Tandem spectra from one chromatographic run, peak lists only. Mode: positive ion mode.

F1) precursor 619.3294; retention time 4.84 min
MZ  I
227.1281  100
555.3130  73
375.1659  69
431.2253  61
189.1099  46
213.1128  42
381.2347  40
603.3325  40
413.1262  35
446.2480  35
617.3494  35
581.3253  34
307.1829  33
576.2997  31
191.0816  31
301.0967  31
317.2072  31
557.3322  31
583.3140  31
601.3887  31
214.1142  30
385.2063  30

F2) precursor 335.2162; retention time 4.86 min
MZ  I
335.2176  100
244.0864  25
317.2095  24
293.1884  24
299.2185  24
296.1248  23
107.0868  22
208.1007  20
333.1613  20
333.2051  20
311.1426  19
315.1459  18
315.1919  18
165.1313  18
251.2350  17
163.1108  17
149.0595  16
149.0960  16
151.0648  15
173.1232  15
233.1388  15
235.0401  15

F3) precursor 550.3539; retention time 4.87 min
MZ  I
245.1311  100
111.0822  81
305.2377  79
548.3600  77
181.0572  74
193.0508  74
325.1872  74
251.2160  72
121.1025  66
273.1877  66
537.0038  66
267.1689  64
333.1663  64
368.1871  64
407.2025  64
159.1195  62
167.1077  62
530.3292  62
177.0895  60
209.0757  60
209.1535  60
246.1317  60

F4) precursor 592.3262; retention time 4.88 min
MZ  I
227.1292  100
189.1098  64
387.1973  60
557.2930  60
171.1009  57
397.2203  46
399.2441  45
175.1492  44
227.1639  44
539.2850  44
589.3329  40
592.3232  40
369.1940  38
571.3030  38
363.6613  37
575.3105  37
217.1104  36
383.2036  36
558.2894  36
261.1155  35
335.2619  35
402.2364  35

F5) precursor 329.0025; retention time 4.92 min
MZ  I
174.9926  100
98.9842  98
251.0009  49
174.9685  33
176.9872  32
295.1898  28
252.9968  26
108.0533  24
311.2280  24
123.1151  23
213.0595  21
265.2118  20
284.1744  20
185.1287  19
255.1355  19
105.0685  19
149.0622  19
312.1865  19
181.1187  18
211.0643  18
133.0879  18
193.0866  18

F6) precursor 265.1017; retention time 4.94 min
MZ  I
265.1042  100
133.0652  14
150.0531  13
187.2155  13
249.1516  12
165.0903  11
247.1887  11
115.1122  10
187.0139  10
246.1503  10

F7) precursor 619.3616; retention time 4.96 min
MZ  I
305.1677  100
431.2679  98
583.3504  88
369.2184  75
599.3143  71
189.1131  69
602.3569  68
171.1007  66
227.1276  66
413.2170  65
355.2038  62
415.2358  62
617.3662  58
393.9733  55
477.3032  54
363.2122  52
395.2432  52
431.2230  52
269.1667  51
339.1195  51
378.6809  51
603.3615  51

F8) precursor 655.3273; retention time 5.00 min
MZ  I
655.3297  100
253.1028  19
287.1690  19
297.0838  19
653.3431  19
595.2693  19
652.4047  19
139.1160  18
227.1299  18
231.1291  18
109.0676  17
153.0434  17
418.2577  17
288.1959  16
366.1439  16
453.2453  16
389.2626  16
540.2737  16
291.1073  15
609.3319  15
141.0865  15
191.1316  15

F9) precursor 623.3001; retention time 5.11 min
MZ  I
623.3070  100
435.1962  39
621.3145  26
621.3802  23
209.0703  22
438.2253  22
605.3577  20
173.1006  19
119.0860  18
575.3074  18
85.0676  17
295.1524  17
439.2264  17
109.0722  16
207.0878  16
227.1279  16
563.3142  16
233.0810  16
365.6504  16
393.2232  16
526.1862  15
294.1406  15

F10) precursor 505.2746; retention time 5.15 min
MZ  I
317.1703  100
505.2802  99
503.3026  37
318.1745  32
333.1985  30
503.2557  30
99.0456  28
317.1385  24
484.2329  24
163.1079  23
272.1481  23
391.2072  23
149.0957  22
421.2210  21
123.1159  20
223.1048  20
231.1025  20
319.1921  20
491.2846  20
246.1469  19
303.1879  19
497.2262  19

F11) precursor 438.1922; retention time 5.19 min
MZ  I
438.1954  100
181.1021  14
345.2523  14
183.1176  13
252.1692  13
280.1459  13
128.0766  12
147.0622  12
190.1309  12
251.1298  12
115.1119  12
235.1766  12
421.3018  12
97.0616  12
263.0780  12
224.0930  11
276.1967  11
305.2296  11
377.1585  11
135.1053  11
189.1103  11
219.1303  11

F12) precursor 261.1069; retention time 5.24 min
MZ  I
113.0582  100
125.1215  49
161.0846  45
198.0127  37
207.1390  37
162.1353  34
242.0275  34
245.1917  33
96.0911  31
243.1938  25
245.0733  25
214.0779  15

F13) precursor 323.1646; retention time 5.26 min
MZ  I
323.1656  100
176.0803  71
321.2045  25
107.0501  24
161.0582  23
171.0902  21
269.1175  18
294.1501  17
139.0764  16
165.0517  16
203.0804  16
142.9975  16
250.2190  16
134.0659  15
113.0467  15
186.1052  15
238.1241  15
281.1072  15
259.1772  14
265.0849  14
151.0669  14
191.0967  14

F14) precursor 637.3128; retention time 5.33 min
MZ  I
637.3206  100
123.0430  32
635.3396  27
335.2215  24
111.0800  22
99.0374  21
357.2147  21
173.0968  20
157.0960  19
243.1505  19
258.1823  18
491.2363  18
537.2432  18
161.1353  18
209.1129  18
291.1219  18
405.1631  18
411.2026  18
474.2554  18
635.3920  18
183.1100  17
375.2051  17

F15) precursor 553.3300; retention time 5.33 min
MZ  I
553.3303  100
551.3137  47
551.3598  45
539.2576  40
535.3242  35
205.0892  31
121.0695  30
363.2016  30
536.3157  30
495.1858  29
183.0993  29
210.1567  29
235.0856  29
295.1931  29
393.2424  29
143.1096  28
227.1286  28
219.1338  27
307.1575  27
312.1758  27
161.0948  26
207.1391  26

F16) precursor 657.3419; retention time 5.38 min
MZ  I
338.1083  100
339.1107  64
337.1039  56
340.1114  23
501.2530  15
149.0579  14
227.1276  14
341.1138  13
338.0530  13
638.3150  13
397.2183  12
415.2295  12
247.1164  12
469.2458  12
211.1277  12
189.1194  11
338.1460  11
340.2352  11
377.1477  11
416.2507  11
257.0314  11
347.1964  11

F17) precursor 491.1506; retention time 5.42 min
MZ  I
334.0969  100
149.0589  16
475.1041  13
105.0326  13
371.0799  11
335.0993  7
160.9886  6
389.0950  6
267.0536  5
249.0415  4

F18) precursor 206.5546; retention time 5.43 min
MZ  I
105.0326  100
195.0526  24
179.0056  19
106.0359  19
84.0873  17
165.1253  17
160.9905  17
204.0515  16
149.0927  15
197.0089  13
160.9678  13

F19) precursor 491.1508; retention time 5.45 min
MZ  I
334.0944  100
489.2764  65
239.1356  52
266.1455  43
113.1036  39
124.0807  34
135.0829  34
135.1191  34
179.0761  33
365.8390  33
173.1317  32
105.0558  31
184.0592  31
261.1175  31
300.2155  31
166.0582  30
333.1633  30
337.0970  30
473.2870  30
205.0827  29
302.1821  29
452.2968  29

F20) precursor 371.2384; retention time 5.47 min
MZ  I
371.2363  100
199.1318  19
261.1497  19
319.1840  19
328.2057  18
109.1154  17
195.1446  17
263.0100  17
301.0823  17
353.2218  17
229.1487  16
251.1675  16
313.0585  16
216.0925  16
247.0124  16
369.2867  16
163.1151  15
228.1324  15
299.1262  15
333.2470  15
93.0716  14
201.1293  14

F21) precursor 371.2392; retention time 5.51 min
MZ  I
371.2410  100
189.1081  27
342.3097  19
268.2607  18
127.1104  16
350.1394  16
173.1174  16
229.1054  15
309.7626  15
279.2203  15
327.2364  15
86.9288  14
263.0750  14
97.0973  14
111.0798  14
353.2354  14
125.0955  13
135.0800  13
161.0945  13
256.0965  13
276.1374  13
143.0926  12

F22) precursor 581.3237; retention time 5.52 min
MZ  I
579.3452  100
563.3079  78
371.2033  75
382.2968  72
306.1176  68
423.2091  67
209.1269  65
307.1883  65
436.9158  63
172.1074  62
183.1124  62
335.2245  62
489.2687  62
177.0886  60
380.2476  58
319.2272  55
379.2812  53
538.2720  53
574.3172  53
311.1135  52
324.1097  52
578.3571  52

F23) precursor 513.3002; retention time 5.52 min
MZ  I
467.2625  100
511.3441  70
233.0781  41
191.0823  37
513.3035  36
401.1836  35
99.0395  33
135.1216  33
408.9835  33
481.3194  33
129.0907  32
418.3152  32
188.0798  30
439.2834  29
194.1530  28
280.1662  28
297.2353  28
321.1943  28
434.7206  28
458.2925  28
127.0354  27
157.1007  27

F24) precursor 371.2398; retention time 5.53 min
MZ  I
371.2414  100
189.0894  14
263.0593  13
297.1501  13
190.1232  12
143.1048  11
130.0475  11
159.1155  11
97.1031  10
259.1046  10
125.0965  10
227.1297  10
102.1053  10
105.0684  10
119.0467  10
218.1003  9
241.0558  9
327.2298  9
185.0744  9
207.1735  9
295.2205  9
127.1112  9

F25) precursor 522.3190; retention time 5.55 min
MZ  I
360.2758  100
193.0852  73
520.3325  66
106.0512  65
337.1302  48
361.2850  48
519.3410  47
293.1087  41
88.0410  40
342.2624  38
485.3216  37
99.0477  36
123.0783  36
360.2359  36
308.1984  35
167.1487  34
503.3019  34
249.1412  33
274.1856  33
477.3309  33
105.0345  32
217.1572  32

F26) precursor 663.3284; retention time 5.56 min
MZ  I
663.3345  100
227.1339  17
249.1072  14
476.2346  13
475.2314  12
645.4138  11
625.3992  10
307.1535  9
599.3686  9
155.0383  8
421.2164  7
211.0978  7
661.3874  7
393.1392  7
415.2662  7
428.2964  7
491.2929  7
265.1659  7
191.1430  6
661.3225  6
149.0859  6
109.0678  6

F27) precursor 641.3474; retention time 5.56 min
MZ  I
227.1282  100
623.3428  80
453.2496  70
415.2300  65
397.2223  48
153.0900  31
283.1552  29
189.1115  27
639.3262  26
435.2426  25
181.1203  25
623.3934  22
639.3779  19
624.3560  19
91.0540  18
339.2255  18
201.1523  17
392.1960  17
397.1454  17
398.2200  17
239.2562  16
585.3130  16

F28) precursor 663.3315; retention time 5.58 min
MZ  I
663.3342  100
661.3954  15
661.3560  15
250.1101  12
661.4724  12
443.2571  10
263.1652  9
151.1303  9
474.3017  9
107.0889  8
219.1332  8
251.1171  8
209.1196  8
93.0682  8
127.1116  8
197.0867  8
443.2865  8
485.1231  8
493.2717  8
397.1765  7
439.2788  7
135.0451  7

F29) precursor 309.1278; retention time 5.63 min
MZ  I
309.1319  100
293.2090  12
275.1726  4
300.1409  4
125.0993  3
275.2047  3
307.1449  3
151.0745  3
261.1090  3
293.1725  3
99.0857  3
117.0935  3
187.1447  3
107.0805  3
213.1671  3
275.2519  2
123.0850  2
239.2013  2
133.1017  2
181.1268  2
211.0961  2
223.0872  2

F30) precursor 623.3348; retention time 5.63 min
MZ  I
623.3417  100
437.2188  36
337.1073  32
621.3550  31
215.1810  21
319.0715  21
422.2356  20
458.3192  20
621.3975  20
433.2199  19
241.1642  19
411.2914  19
456.9772  19
514.2987  19
614.8113  19
620.3835  19
93.0654  18
165.0928  18
177.0758  18
603.4234  18
157.0786  18
289.0124  18

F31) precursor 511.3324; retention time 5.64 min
MZ  I
511.3382  100
509.3492  28
295.2182  27
509.3033  27
119.0837  24
395.4850  23
367.2169  23
339.1198  21
380.1980  21
491.2763  21
495.3146  21
161.0924  20
267.1971  20
407.2505  20
189.1059  20
203.1034  20
235.1407  20
297.0507  20
389.2015  20
458.2851  20
267.1515  19
474.2253  19

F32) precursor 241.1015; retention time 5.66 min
MZ  I
241.1048  100
225.1826  46
165.0924  29
179.1484  22
207.1423  20
223.1402  19
93.0717  18
137.0988  17
99.0415  15
183.1366  14
183.0908  12
225.0840  10
164.0782  8

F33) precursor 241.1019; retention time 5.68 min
MZ  I
241.1050  100
95.0843  24
99.0335  21
111.0398  19
116.9847  18
117.0709  16
223.1995  14
183.0987  14
223.1684  11

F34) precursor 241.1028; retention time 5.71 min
MZ  I
241.1039  100
123.0781  20
195.1727  20
189.0452  18
223.1729  18
224.1349  17
183.0154  16
176.0222  15
113.0604  15
125.1013  15
150.1332  15
223.1364  13
223.1937  12

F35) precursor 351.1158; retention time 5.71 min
MZ  I
343.1761  100
245.0761  97
242.1419  95
133.0853  85
177.1231  80
349.1907  70
165.1257  67
334.1497  67
331.2837  65
114.0653  62
331.1568  62
205.1487  60
335.2172  60
125.0033  57
223.1310  55
235.0852  55
333.1312  55
99.0376  52
149.1320  52
237.1078  52
260.1214  50
300.2195  50

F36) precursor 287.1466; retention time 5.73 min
MZ  I
113.0591  100
113.0824  30
159.0461  29
186.0859  23
114.0844  22
285.0808  21
268.2554  19
240.1965  18
163.1077  17
97.0656  16
241.2408  15
274.7624  12
269.2021  11
239.8263  10

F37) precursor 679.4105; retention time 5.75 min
MZ  I
679.4159  100
677.3710  43
491.3170  29
661.4070  26
345.1345  23
458.3356  23
622.3837  23
95.0865  22
518.2935  22
475.2813  21
465.2985  21
366.1143  20
614.2328  20
623.4274  20
676.4116  20
183.0957  20
251.1163  20
95.0496  19
388.6705  19
429.3069  19
492.3045  19
225.0962  18

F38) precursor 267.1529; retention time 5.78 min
MZ  I
251.1678  100
161.0691  72
251.2011  72
205.1970  56
223.2053  53
250.1650  51
182.1246  49
233.1875  49
249.1535  49
211.1041  42
151.1474  28

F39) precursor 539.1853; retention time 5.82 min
MZ  I
539.1885  100
537.3437  52
536.2988  39
189.1107  30
245.1372  27
161.1051  26
159.1219  24
230.0385  24
410.1010  23
423.2554  23
536.6300  22
292.2071  21
331.1977  20
343.2325  20
353.1205  20
149.0984  19
231.0726  19
337.2275  19
383.2565  19
519.3124  19
125.0972  19
183.0644  19

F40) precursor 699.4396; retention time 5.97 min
MZ  I
699.4411  100
697.4217  13
543.2963  11
361.2335  10
567.2893  9
696.4468  9
227.1257  8
537.3017  7
277.1806  7
325.1716  7
161.0969  6
261.1500  6
297.2179  6
307.1496  6
309.1283  6
365.1372  6
310.2322  6
457.7168  6
469.3272  6
522.3074  6
187.0951  6
657.4571  6

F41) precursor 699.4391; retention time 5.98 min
MZ  I
699.4441  100
697.3804  15
697.4185  14
511.3449  11
512.3422  10
493.3254  9
665.4324  9
509.2428  8
127.0736  8
650.3233  8
683.3257  8
227.1229  8
697.5641  8
249.1049  8
260.0540  8
115.0928  7
194.0948  7
569.3171  7
139.0739  7
203.1274  7
249.0641  7
219.1069  7

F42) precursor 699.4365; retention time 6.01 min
MZ  I
699.4453  100
697.4235  36
697.3739  28
682.4468  15
253.0627  14
453.3404  14
218.1210  14
511.3356  14
221.1936  13
372.6830  13
309.1714  12
317.1996  12
165.0873  12
173.0943  12
341.2098  12
449.3381  12
507.3044  12
559.2847  12
286.1890  11
287.1668  11
262.1624  11
370.1959  11

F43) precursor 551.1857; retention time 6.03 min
MZ  I
193.0859  100
549.3086  92
149.0611  78
137.1319  76
195.1066  76
295.2208  76
397.2059  74
365.0965  70
365.1364  68
189.1127  66
227.1306  66
229.0759  66
509.3161  66
537.0037  66
129.0504  64
155.1205  62
150.0654  60
535.3022  60
380.6993  58
528.8481  58
105.0645  56
131.0694  56

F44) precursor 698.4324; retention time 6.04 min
MZ  I
163.0755  100
343.1543  52
208.1409  22
164.0795  19
365.1349  19
695.4156  18
459.2750  13
385.2293  13
528.3719  13
523.3075  12
529.7598  12
247.1482  12
367.2171  12
220.9390  11
340.1770  11
556.8056  11
365.2696  11
475.2322  11
161.1001  11
214.1569  11
385.8183  11
109.1036  10

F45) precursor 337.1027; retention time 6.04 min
MZ  I
337.1048  100
293.2088  46
95.0498  31
181.1188  24
221.1492  24
319.2424  24
111.0780  22
271.1408  22
194.0925  21
188.9691  21
269.1082  20
164.1424  19
293.1031  19
293.1850  19
275.2818  18
137.0922  16
330.6651  16
319.1570  14
193.1199  14
277.2380  14
143.1002  12
297.0646  12

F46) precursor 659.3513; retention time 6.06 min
MZ  I
365.1344  100
366.1346  21
119.0858  13
453.3403  10
318.2215  10
163.0701  9
137.1293  9
227.1295  8
299.2545  8
367.1341  7
319.2253  7
317.2081  7
183.1110  6
308.1703  6
406.1997  6
435.3198  6
657.4228  6
227.1806  6
451.3189  6
213.1261  6
273.1510  5
605.3980  5

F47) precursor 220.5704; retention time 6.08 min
MZ  I
105.0336  100
215.0220  55
197.0095  51
218.0705  34
209.0694  30
113.0566  28
106.0422  26
161.0900  25
160.9925  24
161.9982  23
214.9994  23
178.9986  23
161.0851  19
163.0759  19
200.9772  16
215.1484  9

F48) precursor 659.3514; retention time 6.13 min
MZ  I
365.1348  100
366.1391  41
453.3401  11
317.2098  11
243.0986  7
408.3271  6
489.7665  6
177.1098  6
657.4308  6
437.3404  6
367.1382  6
461.2687  6
195.1337  5
265.1073  5
455.3624  5
149.0979  5
281.1470  5
268.1739  5
109.1010  5
232.0901  5
473.3267  5
193.1414  5

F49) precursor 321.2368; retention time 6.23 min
MZ  I
321.2414  100
212.0634  26
297.6960  24
209.1588  20
259.0853  16
206.1199  16
208.0026  15
319.2173  15
259.0404  12
169.1163  11
319.1778  11
136.1190  10
207.1677  10
300.1889  10
135.0663  8

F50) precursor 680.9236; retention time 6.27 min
MZ  I
680.9290  100
89.0583  81
679.3760  68
133.0855  66
635.3417  65
165.0896  61
415.2662  61
679.4199  60
221.1399  57
247.2093  53
243.1440  49
495.2633  49
164.1140  48
234.1671  48
257.1462  45
672.9192  44
340.2129  43
117.0990  42
223.1320  42
265.1659  42
260.2055  41
374.7573  41

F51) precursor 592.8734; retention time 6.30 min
MZ  I
335.2646  100
291.2331  83
592.8795  80
591.3625  74
321.2122  71
99.0415  62
280.1562  62
495.2523  62
577.3824  62
207.1215  60
407.1998  60
591.3106  60
495.2988  58
155.0804  57
333.2293  57
308.7225  55
178.1130  54
221.1337  54
584.4121  54
134.0842  52
252.1188  52
133.0832  51

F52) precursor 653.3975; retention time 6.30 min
MZ  I
653.4043  100
650.4196  20
337.1045  16
184.0725  14
651.3685  12
609.3550  10
465.2835  10
371.2301  9
616.4042  8
651.4358  8
171.1317  8
179.1351  8
261.1469  8
410.3216  8
432.3074  8
646.3325  8
195.0169  8
195.1004  8
399.2315  7
449.2519  7
467.2676  7
177.1151  7

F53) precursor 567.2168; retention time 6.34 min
MZ  I
567.2197  100
347.1075  39
565.3746  22
267.2063  19
447.1825  19
359.2005  18
132.0787  17
425.2095  17
565.1671  17
295.1482  16
298.1976  16
564.2490  16
179.0979  15
329.2065  15
143.1022  14
173.1306  14
261.1439  14
429.8805  14
193.1693  14
152.0745  13
325.2187  13
331.6500  13

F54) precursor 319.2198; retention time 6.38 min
MZ  I
319.2222  100
283.2781  9
243.1346  8
265.1658  8
266.1850  7
205.0831  7
277.1344  7
317.2005  6
223.0867  6
201.0505  5

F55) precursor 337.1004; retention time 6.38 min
MZ  I
337.1028  100
301.1243  17
184.1000  16
207.1330  16
301.1899  15
125.0211  14
193.1221  14
107.0844  13
263.2430  13
281.8788  13
93.0602  13
97.0676  12
277.2239  12
260.0443  11
266.1396  11
99.0792  11
188.9056  11
211.1419  11
183.1043  10
254.9346  10
293.1636  10
319.2059  10

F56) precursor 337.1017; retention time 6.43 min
MZ  I
337.1055  100
165.0951  24
291.2166  20
232.9801  17
237.1662  17
319.1847  17
201.1579  15
227.1324  15
298.8996  15
262.9686  15
295.0730  14
315.0355  13
177.0013  10
335.2575  9
293.2013  8

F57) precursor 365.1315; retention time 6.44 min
MZ  I
365.1332  100
363.2537  49
256.1667  31
157.1257  31
284.2679  24
147.1035  22
125.0969  22
347.2613  19
235.0822  19
173.1542  18
263.2302  18
277.2141  17
239.1639  17
215.0550  16
221.0746  16
277.0848  16
249.1868  15
242.1296  15
323.2608  15
305.0839  13
349.2668  13
253.0336  12

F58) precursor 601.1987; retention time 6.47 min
MZ  I
601.2034  100
233.0760  18
381.0928  13
163.1094  9
105.0335  7
316.1672  7
540.2926  7
94.0695  6
133.0877  6
175.0952  6
241.1387  6
307.1636  6
85.0654  6
264.0188  5
309.1178  5
476.7250  5
84.0892  5
149.0565  5
179.0657  5
214.1503  5
395.2465  5
159.0435  5

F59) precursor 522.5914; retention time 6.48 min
MZ  I
522.5942  100
507.3969  30
519.3314  30
175.1486  23
395.2739  23
287.1490  22
357.2025  22
299.3539  20
119.0834  19
181.0780  19
189.0971  19
228.1356  19
490.8510  19
245.1445  18
259.1649  18
267.1279  18
279.2001  18
270.2781  17
341.0652  17
519.8398  17
127.1206  17
136.0746  17

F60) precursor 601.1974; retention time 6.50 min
MZ  I
601.2054  100
381.0933  20
479.1663  13
233.0773  12
133.0831  8
283.1617  8
277.1577  7
598.3793  7
310.1133  7
453.7678  7
305.1569  7
155.0705  6
382.1158  6
138.1268  6
319.2274  6
157.0159  6
277.0981  6
195.0838  6
213.1463  6
261.1032  6
409.1190  6
149.0591  5

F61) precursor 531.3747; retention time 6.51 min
MZ  I
529.3643  100
227.1289  80
513.3371  80
369.2301  63
171.0823  62
171.1396  62
458.6978  62
88.8950  58
440.3611  58
339.1375  57
245.1465  55
497.3203  55
123.1135  53
174.1356  53
465.3283  53
334.1935  50
183.0936  48
281.1205  48
291.2336  48
393.7159  47
142.9355  45
279.1339  45

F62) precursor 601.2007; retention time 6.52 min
MZ  I
601.2041  100
381.0943  22
479.1632  20
233.0738  13
234.0810  12
163.0740  9
253.1381  8
133.0885  8
553.3040  7
91.0540  7
543.3712  7
260.2114  7
413.2395  7
259.1555  7
190.9998  6
237.1263  6
209.1039  6
357.1351  6
598.4523  6
282.1364  6
248.1002  6
325.2258  6

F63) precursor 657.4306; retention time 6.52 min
MZ  I
639.4148  100
451.3210  91
153.0880  77
175.1093  69
167.1062  68
215.1405  68
655.3774  65
657.4357  57
655.4621  55
240.1411  54
642.4911  54
153.1225  53
273.1474  53
365.2077  53
426.3121  53
255.1700  51
265.1594  51
279.1758  51
287.1628  51
539.3353  51
187.1470  50
256.1539  50

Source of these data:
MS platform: maXis
Run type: blank
Method: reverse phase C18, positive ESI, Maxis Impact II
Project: Lululemon clothes study
